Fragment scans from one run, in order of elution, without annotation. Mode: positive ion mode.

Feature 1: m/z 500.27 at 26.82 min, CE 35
strong (>30%): 456.34 438.34 464.38 468.11 319.33 373.06 483.13 416.38 355.29
medium (5-30%): 283.25 410.21 278.10 374.26 475.65 484.13 253.19 363.33 327.32 440.29 394.62 466.33 321.25 436.38 472.34 324.22 333.28 275.27 267.25 439.32 268.37 342.15 323.31

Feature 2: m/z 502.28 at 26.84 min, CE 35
strong (>30%): 248.96
medium (5-30%): 230.97 484.97 484.12 323.13
weak (<5%): 305.12 266.81 466.60 303.06 392.85 322.40 250.02

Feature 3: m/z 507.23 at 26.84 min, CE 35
strong (>30%): 287.13
medium (5-30%): 417.23 401.22
weak (<5%): 289.21

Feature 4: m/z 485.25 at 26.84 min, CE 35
strong (>30%): 467.26 439.24 230.99 248.99 421.48 441.41
medium (5-30%): 305.20 323.15 303.08 449.08 339.14 423.26 453.32 403.40 475.88 465.29 235.14 317.35 399.19 455.29 229.39 321.10 381.21 431.43 411.35 447.06 217.21 392.98 322.45 304.60 440.35 464.29 309.15 265.37 387.50 237.22

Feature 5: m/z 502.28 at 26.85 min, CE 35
strong (>30%): 459.42 485.12 249.01 399.19
medium (5-30%): 485.98 249.93 255.21 471.34 230.91 483.30 457.28 441.26 439.35 232.06 358.04 355.35 415.48 287.14 306.20 458.50 456.38 476.52 323.45 429.51 422.39 492.54 475.49
weak (<5%): 394.18 381.15 467.17 417.43 414.50 467.82 470.28 493.66 303.27

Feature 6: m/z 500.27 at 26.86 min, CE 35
strong (>30%): 482.38 355.27 481.40 248.97 456.30 234.19 468.22 472.47
medium (5-30%): 457.39 447.18 345.23 373.08 410.88 464.02 480.41 356.25 327.23 217.13 319.31 442.56 216.23 251.27 357.15 483.24 237.40 455.39 401.97 231.02 479.52 404.15 169.08 454.30 330.17 333.37 321.04 464.88

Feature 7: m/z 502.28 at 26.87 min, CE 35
strong (>30%): 248.98 484.73
medium (5-30%): 230.99 323.09 305.03
weak (<5%): 483.60 266.68 466.24 392.79 482.82 250.15 303.21 218.75 466.94 340.85 322.25

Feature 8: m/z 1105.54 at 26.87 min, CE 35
strong (>30%): 1061.53 827.68 1087.33 973.33 860.37 981.85
medium (5-30%): 661.26 589.48 948.49 1028.67 875.20 1019.14 951.51 692.27 722.72 1077.82 880.17 994.63 838.66 1088.70 621.45 393.01 950.00 863.55 898.13 819.86 663.46 1062.85 723.62 706.55 896.73 1085.44 972.33
weak (<5%): 1055.72 484.61 359.81

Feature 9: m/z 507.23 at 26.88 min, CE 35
strong (>30%): 287.11
medium (5-30%): 417.20 401.27
weak (<5%): 289.18

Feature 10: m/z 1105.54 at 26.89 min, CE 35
strong (>30%): 1074.39 891.58 1061.27 820.11 863.47 990.05 789.09 1078.46 1088.53 932.66 935.59 945.28 800.54 1043.57 834.43 1062.17 905.86 949.67 996.93 828.60 1020.64 693.56 772.13 994.50 876.54
medium (5-30%): 453.28 977.03 830.44 594.29 1089.45 858.16 403.64 1017.35 561.52 744.61 875.82

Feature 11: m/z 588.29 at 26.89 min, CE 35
strong (>30%): 394.87 359.04 376.93 315.09
medium (5-30%): 500.07 249.14 237.10 275.99 341.08 351.04 275.21 231.25 368.99 255.03 480.86 333.05 213.08 571.02 299.17 230.65 442.18 277.05 462.97 247.15 195.07 350.36 248.54 334.89
weak (<5%): 412.81 316.96 570.41 273.07 281.10 293.07 312.22 201.13

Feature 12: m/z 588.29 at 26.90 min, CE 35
strong (>30%): 394.97 376.94 359.04 315.16
medium (5-30%): 249.03 553.20 230.95 351.04 276.09 341.17 500.09 237.15 255.16 480.96 299.12 275.25 368.98 570.80 333.24 277.02 462.91 213.07 552.26 281.17
weak (<5%): 195.13 334.87 317.18 176.99 569.28 201.16 514.90 323.00 247.01 568.57 442.13 273.07

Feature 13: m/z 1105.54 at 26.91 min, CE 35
strong (>30%): 1061.63 594.61 896.62 783.47 885.64 948.64 1086.91 1085.47 996.52 592.60 1023.21 1073.45 533.05 906.07 815.09 1078.48 863.43 553.16 693.84 536.55
medium (5-30%): 1069.36 934.63 881.35 893.40 767.63 501.25 954.28 1076.65 711.52 692.72 1036.05 650.99 973.38 1070.36 695.53 998.23

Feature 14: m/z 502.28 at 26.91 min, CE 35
strong (>30%): 248.95 484.87
medium (5-30%): 230.89 484.23 483.24 457.37 470.25 466.48 482.24 455.29 322.88 266.75 305.14 303.19 393.05
weak (<5%): 471.38 428.01 458.32 481.24 375.44 341.03 299.26 359.25 356.93 437.43 421.34 234.49 392.23 407.36 218.87 217.48 426.68 456.23 388.51 398.25 424.28

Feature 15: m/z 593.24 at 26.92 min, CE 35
strong (>30%): 535.25 505.27
medium (5-30%): 315.19 444.06 575.19 549.27 299.15 491.31 317.20 358.15 461.27 271.13
weak (<5%): 531.44 255.16 315.97 299.98 297.97 272.19 345.30 462.16 236.88

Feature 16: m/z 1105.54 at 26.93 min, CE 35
strong (>30%): 718.24 949.62 1061.40 1000.17 1062.42 858.12 966.32 1088.46 827.57 529.25 717.34
medium (5-30%): 1054.42 944.63 610.21 971.56 1043.13 685.22 365.05 835.34 372.08 994.21 750.49 547.76 565.84 897.12 1016.40 995.11 782.35 1086.13 1059.45 1011.41 926.08 943.60 651.40 884.82 1079.02

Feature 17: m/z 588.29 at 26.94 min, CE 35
strong (>30%): 394.91 377.00 359.07 553.25
medium (5-30%): 315.06 249.00 230.95 350.86 500.07 341.08 275.99 237.06 255.20 368.89 275.18 424.77 552.30 316.91 571.29 570.56 213.15 481.01 462.76 195.13 333.07 322.82 299.10
weak (<5%): 277.11 335.17 247.05 292.95 569.29 545.22 514.69 281.24 312.26

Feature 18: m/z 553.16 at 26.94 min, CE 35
strong (>30%): 307.12 305.21
medium (5-30%): 261.19 535.15 303.16
weak (<5%): 183.09 277.28 347.13 385.24 489.16 319.25 331.13 517.21

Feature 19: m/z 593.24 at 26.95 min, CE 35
strong (>30%): 535.27 505.28 575.22 549.22
medium (5-30%): 315.15 444.07 299.13 358.00 491.30 317.19 461.24 531.23 271.12 574.55
weak (<5%): 345.25 507.17 255.15 298.00 316.00 299.95 272.18

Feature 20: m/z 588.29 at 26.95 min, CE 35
strong (>30%): 571.22 545.28 396.03 360.12 378.05 377.00 359.07
medium (5-30%): 395.02 315.23 527.22 316.18 248.88 277.07 275.58 341.12 501.17 276.25 231.01 482.07 237.20 334.15 571.99 350.77 342.10 256.06 250.12 317.24 559.21 195.08 443.02 255.22 351.56 422.76 212.88
weak (<5%): 569.36 238.24

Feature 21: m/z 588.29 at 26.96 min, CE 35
strong (>30%): 394.90 359.04 376.97 396.02 397.07 379.12 571.30 572.25 378.08 360.10 315.08 545.34 361.09 248.86 546.27 573.19 502.08
medium (5-30%): 237.11 317.14 341.08 231.03 277.04 278.03 350.90 316.21 255.12 275.99 275.12 547.27 251.00 195.16 501.16 343.16 352.98 233.08 528.43

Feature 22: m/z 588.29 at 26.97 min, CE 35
strong (>30%): 394.89 376.92 359.03 553.22 315.19
medium (5-30%): 248.98 552.59 341.06 350.87 500.15 231.13 237.11 571.23 255.02 275.96 368.96 275.23 333.14 317.14 299.11 463.07 212.99 481.19 276.95 570.49 247.12 514.80 551.55
weak (<5%): 195.10 442.19 189.04 281.08 334.95 201.13 322.98 545.39

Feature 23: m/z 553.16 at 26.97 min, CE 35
strong (>30%): 307.12 305.26
medium (5-30%): 535.15 261.19
weak (<5%): 277.30 303.24 385.21 183.13 304.41 489.23 331.21 517.08 319.13 347.20 403.29

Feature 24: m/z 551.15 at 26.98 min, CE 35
strong (>30%): 305.12 303.18
medium (5-30%): 533.12
weak (<5%): 181.10 383.23 259.23 487.19 275.29 261.20 301.26 329.29 411.29 507.03 345.23 317.26

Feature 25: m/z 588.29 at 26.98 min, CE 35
strong (>30%): 571.18 545.26 395.00
medium (5-30%): 378.08 396.07 360.08 377.04 359.15 527.26 316.22 248.86 315.09 341.16 231.02 501.30 275.92 571.94 351.03 352.01 237.04 342.22 275.20
weak (<5%): 213.12 500.23 238.14 277.05 503.19 358.35 368.91 370.05 464.28 580.27 255.08 250.07 559.23 543.29

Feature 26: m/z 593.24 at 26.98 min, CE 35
strong (>30%): 535.26 575.31 549.23 505.27 315.22
medium (5-30%): 444.17 299.19 531.24 491.30 461.29 317.22 358.10 574.58 271.14 255.29
weak (<5%): 507.23 345.28 316.29 297.99 236.86 272.10 299.99

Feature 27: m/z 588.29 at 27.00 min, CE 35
strong (>30%): 553.23 394.91 376.92 359.06
medium (5-30%): 315.20 552.46 249.12 231.16 275.95 237.20 571.25 500.25 341.00 570.51 351.13 316.91 545.27 322.84 481.09 368.92 212.97 275.08 299.14 424.71 255.19 442.19 350.46 499.64 462.75
weak (<5%): 514.84 334.96 195.09 277.09 513.96 543.24 176.90

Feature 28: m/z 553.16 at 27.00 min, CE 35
strong (>30%): 307.18 305.19
medium (5-30%): 535.06 261.12
weak (<5%): 277.14 183.11 303.22 489.36 385.13 319.18 403.30 517.15 347.17 413.27 331.21

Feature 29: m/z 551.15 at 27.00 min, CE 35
strong (>30%): 305.19 303.17
medium (5-30%): 533.15
weak (<5%): 181.21 259.25 383.21 275.15 317.19 487.31 515.25 345.17 329.22 411.20 401.29 301.13

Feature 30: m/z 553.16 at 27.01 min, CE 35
strong (>30%): 308.21 306.24 307.21 305.26
medium (5-30%): 536.13 304.42 490.18 518.25 262.24 261.27
weak (<5%): 183.08 386.41 278.17 510.08 404.21 414.28 348.18 320.30 332.27 277.21 184.08 330.33 468.13 303.23 508.27

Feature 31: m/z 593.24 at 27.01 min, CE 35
strong (>30%): 535.28 575.16 549.24 505.19
medium (5-30%): 444.15 315.23 531.22 299.11 491.38 358.13 317.15 461.25 271.14 345.20 507.24
weak (<5%): 255.21 462.07 316.07 548.23 236.93 271.99 298.03

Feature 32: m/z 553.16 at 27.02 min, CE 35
strong (>30%): 305.23 307.24
medium (5-30%): 303.21 306.25 304.39 308.26 535.17 261.24 277.21
weak (<5%): 489.29 183.11 385.32 517.15 319.22 347.26 467.10 331.29 507.28 403.31

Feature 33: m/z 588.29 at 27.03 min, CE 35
strong (>30%): 394.91 377.10 359.07
medium (5-30%): 315.13 249.19 341.08 500.08 231.08 275.89 237.12 351.07 376.34 570.47 255.08 480.93 275.08 213.00 369.17 553.32 277.17 299.08 195.09 571.28 177.06 316.94 248.47 247.13 332.93 368.49
weak (<5%): 281.36 424.61 323.11 462.98 293.01 552.72 189.03

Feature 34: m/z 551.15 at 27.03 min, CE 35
strong (>30%): 305.17 303.19
medium (5-30%): 533.13
weak (<5%): 181.12 259.17 487.25 275.22 383.21 515.15 345.32 329.24 507.37 301.30 317.27 465.20 401.31 327.24 261.13 411.27

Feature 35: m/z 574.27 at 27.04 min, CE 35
strong (>30%): 345.09 350.94 249.03 368.92 377.00 486.10 424.56 327.11 247.12 362.90
medium (5-30%): 381.18 276.02 231.12 275.16 316.86 201.11 333.19 380.49 176.88 248.26 276.93 442.31 299.14 195.13 350.19 304.99 219.12 368.18 334.96 223.15 376.22 281.21 406.93 556.27 301.14 293.03

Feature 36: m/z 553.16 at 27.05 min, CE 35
strong (>30%): 308.15 306.21 307.15 305.29
medium (5-30%): 536.17 262.22 490.21
weak (<5%): 261.19 304.36 278.27 386.30 183.15 518.23 332.28 468.02 277.13 414.36 184.09 320.29 330.11 510.29 348.22 404.24 303.16

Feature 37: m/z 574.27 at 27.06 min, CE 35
strong (>30%): 350.89 248.89 345.04 368.89 381.10 376.87 486.07 424.75 362.99
medium (5-30%): 247.00 275.92 316.95 231.08 433.59 277.13 333.01 275.16 201.16 327.26 423.95 304.62 506.14 442.03 555.05 177.17 299.14 195.12 293.19 407.07 380.29 334.98 506.81 345.96 387.21 431.09 310.92

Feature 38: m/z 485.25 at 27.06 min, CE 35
strong (>30%): 467.21 305.15 439.41 231.12 248.96 466.30 438.41 441.38
medium (5-30%): 449.38 303.01 465.34 323.22 440.45 455.22 217.22 454.22 309.10 420.60 233.10 235.19 421.46 457.44 437.51 237.22 456.13 356.62 427.41 364.98 393.01 423.34 448.39 453.17 302.29 187.25 213.12 399.29

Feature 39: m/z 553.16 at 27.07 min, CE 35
strong (>30%): 307.16 305.16
medium (5-30%): 535.16 261.29 183.10 303.25
weak (<5%): 277.26 385.25 489.24 517.03 331.15 347.17 403.29 509.17 319.26 467.15

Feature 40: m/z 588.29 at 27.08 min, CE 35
strong (>30%): 395.12 359.04 377.14 315.24 249.11
medium (5-30%): 553.01 500.04 231.02 341.26 275.39 570.31 394.44 351.22 276.17 571.03 376.51 237.07 544.48 255.16 545.26 317.08 368.60 277.09 481.00 323.04 340.54 556.30 543.41 212.99 266.87 176.83 248.29 333.09 246.98 442.10 233.16

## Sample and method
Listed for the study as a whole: Medicago truncatula, blank sample
Instrument: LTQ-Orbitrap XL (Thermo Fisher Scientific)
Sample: treatment: 18O-labeled; tissue: shoot; cultivar: Jemalong A17
Dataset: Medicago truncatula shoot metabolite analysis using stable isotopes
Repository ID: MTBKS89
